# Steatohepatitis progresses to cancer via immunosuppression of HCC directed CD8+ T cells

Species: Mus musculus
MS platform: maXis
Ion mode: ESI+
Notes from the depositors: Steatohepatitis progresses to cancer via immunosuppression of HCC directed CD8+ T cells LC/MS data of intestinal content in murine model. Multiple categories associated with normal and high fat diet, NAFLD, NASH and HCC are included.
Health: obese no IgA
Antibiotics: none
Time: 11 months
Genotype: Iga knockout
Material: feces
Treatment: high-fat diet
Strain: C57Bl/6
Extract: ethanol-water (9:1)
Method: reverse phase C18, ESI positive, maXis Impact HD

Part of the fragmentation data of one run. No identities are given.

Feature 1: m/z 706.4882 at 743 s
tall (20-100%): 706.4884
medium (5-20%): 704.8373
short (0-5%): 704.5163 704.4564 703.5403 703.4958 699.8364 679.4628 664.4415 663.4462 621.4185 467.3190 447.2922 446.2715 313.2742 283.2855 184.0755 157.1224

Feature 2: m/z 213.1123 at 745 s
tall (20-100%): 213.1121 130.0861
medium (5-20%): 198.0792 195.1270 194.1101 173.1055 167.0406 133.9310 131.0874 122.0734

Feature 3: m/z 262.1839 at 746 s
tall (20-100%): 262.1799 260.1765 254.9113 238.8802 237.8954 222.8529 216.9351 215.8895 203.1702 202.1350 193.9789 179.1131 148.9551 138.0974 123.0477 98.9842

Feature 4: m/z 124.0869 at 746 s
tall (20-100%): 124.0868
short (0-5%): 115.9640

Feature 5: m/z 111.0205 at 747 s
tall (20-100%): 106.0144 100.0126 97.0091 88.0052 78.9983
medium (5-20%): 107.0133 101.9467 101.0091 100.9602 100.0324 99.0254 98.0140 97.9976 88.9951

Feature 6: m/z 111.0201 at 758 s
tall (20-100%): 100.0120 97.0098 88.0028
medium (5-20%): 111.0199 109.0201 98.0058 92.9972 89.0043 84.9918 79.9954 78.9993

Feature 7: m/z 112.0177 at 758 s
tall (20-100%): 109.0191 106.0143 100.0121 97.0093 89.0013 88.0032
medium (5-20%): 110.0080 101.0068 98.0045 91.0092 83.0583 79.9915 78.9994

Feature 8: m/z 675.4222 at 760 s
tall (20-100%): 675.4237
medium (5-20%): 673.5146 636.5085
short (0-5%): 673.4540 672.5463 671.5427 671.4800 638.5169 637.5217 637.4042 457.8097 392.0714 313.2737 289.3445 195.1381 124.0886 119.0847 110.0939

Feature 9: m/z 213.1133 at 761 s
tall (20-100%): 213.1134 130.0889
medium (5-20%): 140.1478 122.0693 83.0885
short (0-5%): 133.9196

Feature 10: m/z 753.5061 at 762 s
tall (20-100%): 101.0696
medium (5-20%): 753.5165 751.4745 738.7629 736.4965 707.4748 613.5110 611.5009 340.9757 254.0729 184.0720 119.0856
short (0-5%): 751.5784 750.5094 521.3840 429.3371 166.0916 102.0761

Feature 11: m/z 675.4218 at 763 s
tall (20-100%): 675.4219
medium (5-20%): 673.5065 635.4873
short (0-5%): 673.5837 673.4017 672.6368 672.5372 672.4770 671.5210 641.6178 636.4990 605.4539 556.0919 452.0931 438.5321 356.2520 204.1063 163.1095

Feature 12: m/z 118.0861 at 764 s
tall (20-100%): 118.0860
medium (5-20%): 76.9292

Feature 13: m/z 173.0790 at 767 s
tall (20-100%): 173.0808
medium (5-20%): 130.0604 128.1086

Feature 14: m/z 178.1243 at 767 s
tall (20-100%): 178.1256
medium (5-20%): 153.9161 137.9191 135.9247 119.0510

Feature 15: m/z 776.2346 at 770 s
tall (20-100%): 776.2322 613.5220 445.1183 372.1009 371.1003 360.0302 359.0294 357.0617 356.0753 355.0713 299.0749 297.0857 285.0170 283.0619 281.0522 267.0047 225.0429 223.0652

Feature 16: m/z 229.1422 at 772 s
tall (20-100%): 229.1431
medium (5-20%): 187.0008 181.9755 163.9643 162.0362
short (0-5%): 211.1334 188.0797 184.9007 173.0851 165.9680 153.0953 147.9303 145.9599 80.9443

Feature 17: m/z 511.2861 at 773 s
tall (20-100%): 511.2891 142.9382
medium (5-20%): 509.3847 509.3198 508.3643 419.9081 395.7887 345.1619 344.0540 339.2991 303.1919 259.2402 216.9332 197.0792 144.9362 129.1008 101.0711 96.9199

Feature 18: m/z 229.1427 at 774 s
tall (20-100%): 229.1421
medium (5-20%): 186.9818 184.8853 163.9679 163.9388 145.9552 123.0765
short (0-5%): 173.0758 150.0562 128.0485 124.0847 80.9103

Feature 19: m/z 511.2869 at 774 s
tall (20-100%): 511.2878 142.9395 83.0586
medium (5-20%): 509.2367 427.8007 426.3702 410.3199 369.1924 339.2938 315.1882 315.0768 276.9606 202.9012 202.0750 160.9241 155.0156 149.0239 87.0414

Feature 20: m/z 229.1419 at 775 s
tall (20-100%): 229.1405
medium (5-20%): 186.9820 184.8905 148.0912 145.9545 142.9913 130.0805 129.9724 124.0878 119.9745
short (0-5%): 213.1113 211.1290 163.9663 158.9667 146.9558

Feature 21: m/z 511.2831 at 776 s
tall (20-100%): 142.9396
medium (5-20%): 511.2843 509.2212
short (0-5%): 509.3326 508.3665 462.3123 444.0008 386.2960 354.8217 339.3612 337.2768 276.8806 273.9211 272.9832 256.2626 249.1624 155.1868 144.9451

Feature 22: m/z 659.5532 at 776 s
tall (20-100%): 659.5547 657.5417
medium (5-20%): 657.4375 656.5399 656.5079 593.4827 590.5507 579.4324 243.1773
short (0-5%): 641.3965 639.5544 577.4634 529.0485 521.4431 421.7996 337.1569 323.2498 205.1169

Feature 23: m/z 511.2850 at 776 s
tall (20-100%): 511.2825 160.9481 142.9382
medium (5-20%): 509.3088 432.3657 301.3000 284.2731 272.8005 228.9129 219.1746 192.9081 144.9288
short (0-5%): 508.3625 369.3527 278.9915 278.8205 210.9429 195.0590

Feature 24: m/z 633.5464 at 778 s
tall (20-100%): 633.5439 630.5175 594.4892
medium (5-20%): 631.5569 631.4929 631.4247 630.4483 629.5237 593.4855 567.4487 566.2991 527.5100 379.1914 322.3335 316.2513 271.2287 224.1358 138.1387

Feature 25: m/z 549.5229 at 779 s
tall (20-100%): 549.5178 532.5228 531.5167 511.2908 142.9390
medium (5-20%): 547.5012 547.3840 547.1759 529.4874 514.5077 513.5114 512.3016 320.9802 305.2870 245.1303 95.0842 91.0549 81.0661

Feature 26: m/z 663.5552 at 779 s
tall (20-100%): 663.5529 661.5349 660.5529
medium (5-20%): 661.4495 661.3337 659.5587 620.4494 594.4728 593.4855 576.4891 547.5447 523.4736 439.4340 252.0683 240.8977 203.1859 195.1350 81.0699

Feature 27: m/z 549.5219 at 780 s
tall (20-100%): 532.5196 531.5121 511.2860 142.9390
medium (5-20%): 549.5255 547.4946 547.3787 546.4875 536.5132 532.4048 531.2637 530.4796 512.2876 493.2488 481.1206 160.9453 109.1049 95.0835

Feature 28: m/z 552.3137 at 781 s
tall (20-100%): 550.6270 550.5403 532.5167 531.5187 511.2821 142.9391
medium (5-20%): 533.5167 532.4747 529.2919 513.2831 512.3169 512.2835 281.2658 267.2901 266.2898 254.2547 154.1212 151.1505

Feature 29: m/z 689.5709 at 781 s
tall (20-100%): 689.5683
medium (5-20%): 687.5551 687.4940 686.5189 686.4362 655.5049 620.4492 523.4883 489.4305
short (0-5%): 686.8514 670.4454 643.4262 620.9320 547.5217 449.2835 309.1073 179.1445 122.1068

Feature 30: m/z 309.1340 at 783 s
tall (20-100%): 309.1303
medium (5-20%): 307.2617 307.2282 307.1566 296.9450 294.2437 282.1362 264.1071 242.8424 242.0749 197.1340 184.8879 173.0113 141.9804 111.1140 109.0750

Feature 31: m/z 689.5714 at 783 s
tall (20-100%): 689.5695 687.5509
medium (5-20%): 687.4982 687.4198 687.0515 686.5778 686.5438 686.4974 686.4558 333.2883 282.2807 225.0732 223.1289 167.1434
short (0-5%): 656.5285 619.6674 547.0244 366.1205

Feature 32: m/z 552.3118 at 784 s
tall (20-100%): 532.5177 531.5130 511.2815 142.9387
medium (5-20%): 550.6303 550.5473 550.3899 549.3770 538.5192 537.3598 513.2952 512.2983 264.2607 197.1916 144.9425 109.1013 95.0805 81.0658

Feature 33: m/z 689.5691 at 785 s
tall (20-100%): 689.5678
medium (5-20%): 687.5571 686.5725 686.5392 686.4808
short (0-5%): 687.4677 686.8299 686.4451 652.4898 651.4938 643.4939 635.5007 634.5582 620.4480 264.8497 214.0154 187.0848 175.1360

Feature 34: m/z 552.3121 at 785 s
tall (20-100%): 550.6251 532.5242 531.5082 512.2814 511.2878 142.9385
medium (5-20%): 550.5568 550.5067 550.1598 538.5141 531.2726 529.3018 511.1349 298.3442 268.2693 235.2573 160.9476 115.9656

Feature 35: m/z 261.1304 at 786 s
tall (20-100%): 261.1328
medium (5-20%): 259.1598 245.1080 238.0003 233.8968 222.8669 220.1334 220.1012 217.9007 201.1113 184.8878 135.0703 90.9743 87.0259

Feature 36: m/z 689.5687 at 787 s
tall (20-100%): 689.5670 687.5438
medium (5-20%): 686.5408
short (0-5%): 686.6006 686.4325 665.3842 655.5062 653.4523 568.0959 547.4387 489.4391 409.2860 351.2504 273.6945 223.1336 215.1469 162.9801 81.0686

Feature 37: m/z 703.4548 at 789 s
tall (20-100%): 703.4562
medium (5-20%): 701.8636 701.6469 701.6094 701.5327 701.4741 701.4136 700.4996 635.5038 584.1163 577.4333 427.2800 339.2965 313.2743 239.2400
short (0-5%): 699.9955 662.4345 97.0992

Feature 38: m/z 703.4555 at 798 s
tall (20-100%): 703.4549
short (0-5%): 701.5503 701.4234 700.5860 700.4659 700.4062 683.4896 635.4789 634.4905 561.5175 425.3072 339.2938 263.1348 233.1786 146.1157 144.0654 119.0875 117.0937

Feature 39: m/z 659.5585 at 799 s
tall (20-100%): 659.5514 657.5401
medium (5-20%): 656.5198 656.4877 358.2418 223.1293
short (0-5%): 645.0040 536.1188 522.4448 396.2186 390.1953 359.2487 320.0886 286.8922 277.1881 224.1351 165.0050 137.1338

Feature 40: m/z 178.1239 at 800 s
tall (20-100%): 178.1252
medium (5-20%): 163.0758 162.0212 135.9292 122.0951 119.0474 118.0199 91.0505 85.0472
short (0-5%): 136.0771

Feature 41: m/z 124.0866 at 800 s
tall (20-100%): 124.0861
short (0-5%): 84.0793

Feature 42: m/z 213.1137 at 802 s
tall (20-100%): 213.1127
medium (5-20%): 197.0947 181.0748 179.0966 174.0530 152.1090 131.0810 85.0499

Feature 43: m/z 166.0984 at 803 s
tall (20-100%): 166.0998 124.0866
medium (5-20%): 149.0846 125.0848 80.9411
short (0-5%): 127.0501

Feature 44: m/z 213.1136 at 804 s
tall (20-100%): 213.1121 130.0825
medium (5-20%): 197.9741 182.9719 171.0908 154.0418 115.0839

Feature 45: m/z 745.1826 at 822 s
tall (20-100%): 745.1813
medium (5-20%): 743.6125 743.5264 743.1667 726.1769 725.8383 679.6049 678.6129
short (0-5%): 742.5851 741.5718 737.5031 543.8992 496.8330 466.3155 438.2954 387.2391 326.2209 175.1336

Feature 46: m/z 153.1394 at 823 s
tall (20-100%): 153.1389
short (0-5%): 139.0594

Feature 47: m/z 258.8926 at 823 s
tall (20-100%): 90.9754
medium (5-20%): 257.1190 190.9042
short (0-5%): 257.2714 257.0746 237.9870 231.1363 195.0073 190.9718 189.1568 187.0790 180.1259 122.9795 119.0869

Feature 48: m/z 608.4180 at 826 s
tall (20-100%): 608.4163
medium (5-20%): 605.4362 370.2223
short (0-5%): 606.5348 606.4592 577.4843 569.0657 565.5579 511.4174 298.2701 280.2678 267.1301 266.1893 263.1638 257.1093 256.9018 210.0775 159.1228

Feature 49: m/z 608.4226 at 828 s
tall (20-100%): 608.4229
medium (5-20%): 606.4727 327.2242
short (0-5%): 605.3895 605.3151 568.0064 529.4971 440.1912 405.1362 391.2022 342.7544 337.2210 291.9447 290.0088 280.2674 245.2354 198.0121 134.9986

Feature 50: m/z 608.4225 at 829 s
tall (20-100%): 608.4186
medium (5-20%): 606.4116 605.5652 247.1346
short (0-5%): 592.5718 440.0568 370.2407 272.9908 268.2961 266.2803 264.2772 241.1069 223.1327 197.0077 147.1221 145.1061 134.9862 111.0896

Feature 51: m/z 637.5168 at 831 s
tall (20-100%): 637.5126 635.4932
medium (5-20%): 635.4258 634.5126 331.2544 330.2537 244.1576
short (0-5%): 635.3375 618.6144 518.4712 369.8461 307.7004 273.1845 264.1681 247.8275 213.0879 210.0507 184.0688

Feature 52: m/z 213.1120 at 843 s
tall (20-100%): 213.1160 130.0855
medium (5-20%): 131.9295

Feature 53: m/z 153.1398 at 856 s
tall (20-100%): 153.1405
short (0-5%): 112.1009 111.0779

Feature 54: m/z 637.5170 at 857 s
tall (20-100%): 637.5161 635.4518 634.4458
medium (5-20%): 330.2587
short (0-5%): 634.3804 621.5460 616.5820 569.5120 555.3898 540.6268 501.4720 454.8018 329.3331 296.9137 198.8685 158.9633 147.1191 101.0622

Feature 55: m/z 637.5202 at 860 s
tall (20-100%): 637.5223 635.4424 634.4478
medium (5-20%): 635.4999 634.1608
short (0-5%): 605.0516 569.4887 566.4708 465.0156 430.9095 417.1656 382.9093 330.2570 249.1054 236.2433 235.8959 162.9793 123.0385

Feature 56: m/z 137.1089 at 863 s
tall (20-100%): 137.1088
medium (5-20%): 80.9451

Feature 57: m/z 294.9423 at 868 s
tall (20-100%): 226.9536 158.9669 90.9762
medium (5-20%): 254.2707 253.1576 252.8849 251.0183 229.1374 227.9614 208.8922 208.0059 180.0659 124.0844
short (0-5%): 235.1266 169.0016

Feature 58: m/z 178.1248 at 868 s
tall (20-100%): 178.1237
medium (5-20%): 162.1082 161.1061 153.9487 119.0515 118.9745

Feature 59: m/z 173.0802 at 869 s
tall (20-100%): 173.0832
medium (5-20%): 157.0683 156.0683 144.0856 88.0885

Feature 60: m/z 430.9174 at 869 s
tall (20-100%): 226.9527 158.9636 90.9771
medium (5-20%): 429.3910 429.3304 429.3059 428.3864 428.3544 405.9489 386.9872 362.9165 320.8692 304.9965 302.9722 230.9866 176.0632 164.0024 80.9457
